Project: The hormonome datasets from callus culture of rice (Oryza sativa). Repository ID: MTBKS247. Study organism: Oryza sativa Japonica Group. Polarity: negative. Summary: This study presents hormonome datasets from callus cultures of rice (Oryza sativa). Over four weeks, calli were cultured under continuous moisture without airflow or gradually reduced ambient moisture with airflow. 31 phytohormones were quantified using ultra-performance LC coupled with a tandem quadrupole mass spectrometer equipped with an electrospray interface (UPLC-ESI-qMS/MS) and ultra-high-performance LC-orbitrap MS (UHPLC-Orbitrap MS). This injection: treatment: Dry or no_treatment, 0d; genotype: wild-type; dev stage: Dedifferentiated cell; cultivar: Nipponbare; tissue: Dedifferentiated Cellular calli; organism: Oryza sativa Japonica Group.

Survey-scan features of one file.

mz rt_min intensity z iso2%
269.115 13.98 2.1e3 - -
263.150 13.98 2.1e5 - -
263.096 13.99 4.9e4 - -
269.059 14.00 2.2e3 - -
269.249 14.07 1.3e3 - -
269.006 14.07 1.2e3 - -
268.999 14.08 8.0e3 - -
269.151 14.13 3.9e3 - -
263.069 14.13 1.2e3 - -
269.123 14.14 1.6e3 - -
269.249 14.15 1.7e3 - -
263.087 14.15 3.5e3 - -
262.993 14.15 1.9e3 - -
263.140 14.18 1.5e3 - -
269.067 14.21 1.2e3 - -
263.041 14.22 1.3e3 - -
269.103 14.24 2.4e5 - -
263.105 14.24 3.5e3 - -
263.069 14.24 1.1e3 - -
269.176 14.27 2.5e5 - -
263.041 14.29 2.1e3 - -
263.177 14.32 2.7e3 - -
269.249 14.33 1.4e3 - -
263.092 14.34 1.6e4 - -
269.025 14.35 1.4e3 - -
269.017 14.36 2.5e3 - -
269.068 14.36 1.7e3 - -
263.129 14.39 9.6e3 - -
263.056 14.39 1.7e3 - -
263.006 14.42 2.5e4 - -
269.005 14.43 1.2e3 - -
268.999 14.45 2.0e3 - -
263.140 14.45 3.7e3 - -
263.068 14.48 1.4e3 - -
269.043 14.49 7.5e3 - -
214.080 14.52 6.5e2 - -
209.155 14.54 3.3e3 - -
214.063 14.54 1.5e3 - -
214.153 14.54 1.3e3 - -
209.057 14.56 1.5e3 - -
209.050 14.56 1.4e3 - -
209.101 14.58 1.3e3 - -
209.130 14.58 1.1e3 - -
208.985 14.59 2.0e3 - -
214.117 14.62 1.4e6 - -
209.101 14.65 8.4e2 - -
208.940 14.66 1.7e3 - -
214.173 14.67 7.9e3 - -
214.145 14.69 7.9e6 - -
209.057 14.74 1.5e3 - -
209.067 14.76 1.0e4 - -
209.050 14.77 1.7e3 - -
214.109 14.78 3.8e4 - -
209.155 14.87 3.4e3 - -
214.080 14.91 7.2e2 - -
209.101 14.91 8.0e3 - -
214.072 14.95 1.2e3 - -
214.153 15.02 1.2e3 - -
214.080 15.03 1.1e3 - -
214.003 15.06 1.9e3 - -
209.082 15.10 2.3e4 - -
214.072 15.12 1.3e3 - -
209.155 15.15 1.2e3 - -
214.117 15.16 4.4e5 - -
208.985 15.17 1.9e3 - -
214.150 15.19 1.2e5 - -
209.050 15.21 1.4e3 - -
209.057 15.23 1.4e3 - -
214.072 15.25 1.3e3 - -
209.093 15.28 3.5e4 - -
214.063 15.30 2.0e3 - -
214.145 15.35 1.0e5 - -
209.050 15.44 1.7e3 - -
214.150 15.45 5.5e3 - -
214.036 15.46 9.5e2 - -
209.101 15.46 9.6e2 - -
209.028 15.47 1.1e3 - -
214.072 15.50 1.5e3 - -
214.081 15.50 1.2e3 - -
209.005 15.51 5.7e3 - -
209.101 15.54 6.9e2 - -
209.155 15.55 2.4e3 - -
214.072 15.56 9.2e2 - -
214.036 15.60 1.3e3 - -
214.072 15.63 1.1e3 - -
209.058 15.63 1.6e3 - -
209.050 15.65 1.8e3 - -
209.020 15.67 1.0e3 - -
214.036 15.67 9.7e2 - -
214.154 15.68 2.4e3 - -
209.101 15.75 1.4e3 - -
214.063 15.79 2.0e3 - -
209.021 15.81 1.1e3 - -
214.072 15.83 1.2e3 - -
209.057 15.85 1.4e3 - -
214.080 15.86 9.0e2 - -
209.155 15.87 1.3e3 - -
208.985 15.90 1.6e3 - -
209.101 15.93 1.0e4 - -
209.050 15.97 1.7e3 - -
209.119 16.01 2.6e4 - -
214.036 16.11 1.3e3 - -
209.082 16.14 2.7e5 - -
214.109 16.16 3.6e3 - -
214.080 16.20 1.2e3 - -
209.013 16.20 1.5e3 - -
214.072 16.23 1.0e3 - -
214.153 16.29 2.4e3 - -
214.080 16.31 9.9e2 - -
214.072 16.32 1.1e3 - -
209.014 16.35 1.5e3 - -
208.985 16.38 1.8e3 - -
209.050 16.40 1.6e3 - -
209.155 16.41 1.6e3 - -
214.153 16.43 2.2e3 - -
209.020 16.45 9.1e2 - -
214.145 16.47 2.0e5 - -
214.081 16.51 1.1e3 - -
214.087 16.52 1.2e3 - -
209.020 16.55 9.3e2 - -
214.117 16.60 9.2e3 - -
209.057 16.63 1.8e3 - -
209.014 16.67 1.2e3 - -
214.153 16.68 4.8e3 - -
209.050 16.68 1.4e3 - -
214.072 16.69 9.6e2 - -
209.021 16.70 1.2e3 - -
209.045 16.73 6.2e3 - -
214.124 16.73 3.0e3 - -
208.985 16.77 1.8e3 - -
214.063 16.85 1.8e3 - -
214.072 16.85 1.2e3 - -
208.940 16.89 3.2e3 - -
209.155 16.92 4.8e3 - -
214.003 16.92 2.4e3 - -
208.984 16.93 1.4e3 - -
214.080 16.95 8.1e2 - -
209.014 16.96 1.0e3 - -
214.063 16.97 1.8e3 - -
214.072 16.97 1.1e3 - -
209.050 16.99 1.5e3 - -
331.141 17.02 1.8e4 - -
331.157 17.03 5.2e3 - -
333.182 17.04 7.8e3 - -
331.071 17.05 2.4e3 - -
331.119 17.06 1.2e4 - -
333.229 17.06 4.7e3 - -
331.192 17.07 5.2e3 - -
333.023 17.07 2.1e3 - -
331.104 17.09 2.0e3 - -
331.204 17.12 5.5e3 - -
331.168 17.13 4.0e3 - -
331.131 17.13 1.9e3 - -
333.208 17.13 3.1e3 - -
333.147 17.15 7.1e3 - -
331.168 17.22 3.9e3 - -
331.249 17.27 5.3e5 - -
333.255 17.29 1.4e4 - -
333.111 17.30 2.1e3 - -
333.192 17.39 5.8e5 - -
331.204 17.40 5.9e3 - -
333.219 17.46 6.1e3 - -
331.000 17.46 1.6e4 - -
333.031 17.47 7.5e3 - -
331.214 17.47 2.5e5 - -
333.245 17.50 7.1e4 - -
331.240 17.51 9.4e6 - -
331.140 17.55 2.7e4 - -
333.192 17.56 5.8e5 - -
331.000 17.58 1.7e4 - -
331.204 17.59 4.8e3 - -
331.193 17.60 6.8e3 - -
333.256 17.61 3.1e3 - -
333.077 17.63 1.4e4 - -
333.147 17.63 2.1e3 - -
331.062 17.63 1.1e4 - -
331.167 17.66 1.2e4 - -
333.100 17.67 2.0e3 - -
331.240 17.69 4.8e6 - -
333.245 17.71 3.8e4 - -
333.100 17.74 3.2e3 - -
333.120 17.77 4.2e3 - -
333.147 17.77 2.6e3 - -
333.208 17.77 1.9e3 - -
331.154 17.79 7.0e3 - -
331.123 17.79 1.8e3 - -
333.219 17.81 8.6e3 - -
331.214 17.82 3.3e5 - -
333.022 17.85 2.0e3 - -
331.223 17.86 1.9e4 - -
333.031 17.87 2.2e3 - -
331.167 17.87 6.6e3 - -
331.177 17.91 9.9e4 - -
333.078 17.99 2.2e4 - -
333.255 17.99 4.5e3 - -
331.062 18.00 1.6e4 - -
331.053 18.00 3.9e3 - -
333.168 18.02 2.2e6 - -
331.104 18.05 2.3e3 - -
331.156 18.07 1.3e4 - -
